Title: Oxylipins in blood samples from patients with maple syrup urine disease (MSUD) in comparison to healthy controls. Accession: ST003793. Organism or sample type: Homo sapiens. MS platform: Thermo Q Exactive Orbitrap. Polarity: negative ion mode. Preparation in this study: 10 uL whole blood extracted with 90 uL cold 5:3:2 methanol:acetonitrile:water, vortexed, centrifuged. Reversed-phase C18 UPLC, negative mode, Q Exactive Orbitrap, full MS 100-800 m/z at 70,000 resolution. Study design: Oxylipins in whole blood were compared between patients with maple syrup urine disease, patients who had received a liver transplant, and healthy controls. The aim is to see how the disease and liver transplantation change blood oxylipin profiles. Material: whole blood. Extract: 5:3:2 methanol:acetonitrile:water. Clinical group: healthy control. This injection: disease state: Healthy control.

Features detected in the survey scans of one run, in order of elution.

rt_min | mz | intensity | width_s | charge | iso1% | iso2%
0.97 | 221.104 | 2.1e5 | 26 | - | - | -
0.97 | 148.949 | 1.7e5 | 165 | - | - | -
0.97 | 216.909 | 1.7e5 | 51 | - | - | -
0.97 | 154.050 | 1.3e5 | 58 | - | - | -
0.97 | 223.120 | 1.1e5 | 3 | - | - | -
0.97 | 118.050 | 8.4e4 | 2 | - | - | -
0.97 | 140.034 | 7.9e4 | 2 | - | - | -
0.98 | 441.962 | 1.4e5 | 18 | - | - | -
0.98 | 415.842 | 8.7e4 | 3 | - | - | -
0.99 | 353.995 | 2.3e5 | 83 | - | - | -
0.99 | 412.138 | 1.3e5 | 4 | - | - | -
0.99 | 354.132 | 8.9e4 | 2 | - | - | -
0.99 | 128.958 | 2.2e5 | 21 | - | - | -
0.99 | 154.974 | 1.2e5 | 58 | - | - | -
0.99 | 213.124 | 8.2e4 | 6 | - | - | -
1.00 | 176.082 | 4.1e5 | 62 | - | - | -
1.00 | 362.920 | 2.9e5 | 44 | - | - | -
1.00 | 136.963 | 2.1e5 | 44 | - | - | -
1.00 | 229.109 | 1.9e5 | 22 | - | - | -
1.00 | 179.101 | 1.8e5 | 57 | - | - | -
1.00 | 144.065 | 1.7e5 | 66 | - | - | -
1.00 | 152.082 | 1.6e5 | 62 | - | - | -
1.00 | 167.978 | 1.6e5 | 49 | - | - | -
1.00 | 193.109 | 1.2e5 | 58 | - | - | -
1.00 | 177.066 | 1.1e5 | 12 | - | - | -
1.00 | 261.136 | 1.0e5 | 62 | - | - | -
1.00 | 609.955 | 4.9e5 | 27 | - | - | -
1.00 | 243.171 | 2.9e5 | 5 | - | - | -
1.00 | 497.045 | 1.5e5 | 20 | - | - | -
1.00 | 688.998 | 1.4e5 | 19 | - | - | -
1.00 | 530.912 | 1.4e5 | 33 | - | - | -
1.00 | 168.066 | 8.5e4 | 10 | - | - | -
1.00 | 312.004 | 8.2e4 | 2 | - | - | -
1.01 | 166.923 | 1.5e5 | 160 | - | - | -
1.01 | 206.967 | 1.2e5 | 16 | - | - | -
1.01 | 250.033 | 3.1e5 | 4 | - | - | -
1.01 | 158.924 | 1.8e5 | 42 | - | - | -
1.01 | 240.004 | 1.4e5 | 6 | - | - | -
1.01 | 151.039 | 1.2e5 | 33 | - | - | -
1.01 | 448.176 | 8.1e4 | 4 | - | - | -
1.02 | 368.148 | 4.6e5 | 4 | - | - | -
1.02 | 163.087 | 2.3e5 | 58 | - | - | -
1.02 | 185.117 | 7.3e4 | 2 | - | - | -
1.02 | 164.956 | 2.9e5 | 56 | - | - | -
1.02 | 240.051 | 2.3e5 | 3 | - | - | -
1.02 | 516.166 | 1.6e5 | 3 | - | - | -
1.02 | 396.036 | 1.5e5 | 4 | - | - | -
1.02 | 162.078 | 9.5e4 | 10 | - | - | -
1.02 | 238.120 | 8.9e4 | 7 | - | - | -
1.02 | 122.071 | 8.5e4 | 3 | - | - | -
1.02 | 294.146 | 7.4e4 | 2 | - | - | -
1.03 | 196.109 | 2.1e5 | 60 | - | - | -
1.03 | 158.081 | 2.1e5 | 26 | - | - | -
1.03 | 152.071 | 1.5e5 | 13 | - | - | -
1.03 | 192.049 | 1.4e5 | 3 | - | - | -
1.03 | 170.081 | 1.0e5 | 11 | - | - | -
1.03 | 211.108 | 8.5e4 | 6 | - | - | -
1.03 | 209.093 | 7.7e4 | 3 | - | - | -
1.04 | 143.081 | 2.5e5 | 56 | - | - | -
1.04 | 156.085 | 1.1e5 | 2 | - | - | -
1.04 | 202.108 | 1.0e5 | 10 | - | - | -
1.04 | 250.120 | 8.8e4 | 4 | - | - | -
1.04 | 107.037 | 8.7e4 | 15 | - | - | -
1.04 | 167.056 | 8.4e4 | 3 | - | - | -
1.04 | 344.012 | 1.3e5 | 22 | - | - | -
1.04 | 153.039 | 1.1e5 | 27 | - | - | -
1.04 | 210.077 | 1.1e5 | 5 | - | - | -
1.04 | 359.990 | 8.6e4 | 4 | - | - | -
1.04 | 150.055 | 8.1e4 | 6 | - | - | -
1.04 | 163.050 | 7.5e4 | 2 | - | - | -
1.06 | 463.944 | 1.2e5 | 26 | - | - | -
1.06 | 185.042 | 9.6e4 | 3 | - | - | -
1.06 | 121.059 | 9.3e4 | 12 | - | - | -
1.06 | 172.040 | 9.2e4 | 4 | - | - | -
1.07 | 204.981 | 2.1e5 | 7 | - | - | -
1.07 | 490.187 | 1.6e5 | 5 | - | - | -
1.07 | 141.055 | 9.1e4 | 8 | - | - | -
1.07 | 368.986 | 7.8e4 | 5 | - | - | -
1.07 | 403.951 | 7.8e4 | 3 | - | - | -
1.07 | 158.071 | 7.6e4 | 3 | - | - | -
1.07 | 144.922 | 7.3e4 | 3 | - | - | -
1.07 | 164.926 | 4.7e5 | 161 | - | - | -
1.07 | 390.988 | 1.7e5 | 35 | - | - | -
1.07 | 127.039 | 1.1e5 | 80 | - | - | -
1.07 | 165.018 | 1.0e5 | 3 | - | - | -
1.07 | 534.213 | 9.1e4 | 3 | - | - | -
1.07 | 136.893 | 8.3e4 | 8 | - | - | -
1.07 | 155.070 | 8.1e4 | 8 | - | - | -
1.07 | 193.883 | 7.0e4 | 2 | - | - | -
1.07 | 190.882 | 6.8e4 | 3 | - | - | -
1.08 | 139.039 | 9.4e4 | 28 | - | - | -
1.08 | 109.028 | 9.3e4 | 5 | - | - | -
1.08 | 193.053 | 9.2e4 | 3 | - | - | -
1.08 | 136.931 | 8.9e4 | 12 | - | - | -
1.08 | 271.119 | 7.7e4 | 7 | - | - | -
1.09 | 384.143 | 3.2e5 | 4 | - | - | -
1.09 | 520.197 | 9.3e4 | 3 | - | - | -
1.09 | 430.166 | 3.2e5 | 4 | - | - | -
1.09 | 301.949 | 2.7e5 | 73 | - | - | -
1.09 | 345.110 | 1.6e5 | 3 | - | - | -
